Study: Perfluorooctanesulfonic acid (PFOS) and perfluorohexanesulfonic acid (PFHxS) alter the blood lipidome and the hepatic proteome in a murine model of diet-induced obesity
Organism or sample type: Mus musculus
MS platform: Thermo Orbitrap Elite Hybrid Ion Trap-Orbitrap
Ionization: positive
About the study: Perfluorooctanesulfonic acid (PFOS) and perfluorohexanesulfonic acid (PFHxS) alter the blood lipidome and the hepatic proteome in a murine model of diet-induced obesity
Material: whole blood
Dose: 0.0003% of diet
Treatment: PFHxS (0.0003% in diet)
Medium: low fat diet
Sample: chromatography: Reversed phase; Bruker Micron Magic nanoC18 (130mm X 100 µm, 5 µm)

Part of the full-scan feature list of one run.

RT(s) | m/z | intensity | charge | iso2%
2006 | 435.199 | 7.7e2 | - | -
2006 | 397.059 | 7.2e2 | - | -
2008 | 383.080 | 5.4e3 | 1 | -
2008 | 383.204 | 2.7e3 | - | -
2008 | 381.187 | 2.2e3 | - | -
2008 | 367.992 | 1.7e3 | - | -
2008 | 476.019 | 1.4e3 | - | -
2008 | 351.142 | 1.4e3 | - | -
2008 | 455.087 | 1.4e3 | - | -
2008 | 437.214 | 1.2e3 | - | -
2008 | 423.199 | 1.2e3 | - | -
2008 | 691.416 | 1.1e3 | - | -
2008 | 383.025 | 1.1e3 | - | -
2008 | 481.261 | 8.7e2 | - | -
2008 | 350.251 | 8.3e2 | - | -
2008 | 517.065 | 8.0e2 | - | -
2008 | 479.261 | 7.2e2 | - | -
2008 | 600.887 | 7.1e2 | - | -
2008 | 465.245 | 6.8e2 | - | -
2008 | 457.044 | 6.7e2 | - | -
2009 | 357.072 | 1.2e4 | 1 | -
2009 | 359.240 | 3.2e3 | - | -
2009 | 362.024 | 2.9e3 | - | -
2009 | 367.173 | 2.2e3 | - | -
2009 | 407.204 | 1.9e3 | - | -
2009 | 393.225 | 1.7e3 | - | -
2009 | 353.157 | 1.5e3 | - | -
2009 | 369.189 | 1.5e3 | - | -
2009 | 379.208 | 1.3e3 | - | -
2009 | 416.087 | 1.1e3 | - | -
2009 | 566.070 | 1.1e3 | - | -
2009 | 350.166 | 1.0e3 | - | -
2009 | 477.016 | 8.7e2 | - | -
2009 | 397.096 | 8.7e2 | - | -
2009 | 746.967 | 8.3e2 | - | -
2009 | 574.312 | 7.8e2 | - | -
2009 | 373.105 | 7.3e2 | - | -
2011 | 365.157 | 2.4e3 | - | -
2011 | 367.209 | 2.1e3 | - | -
2011 | 361.032 | 1.5e3 | - | -
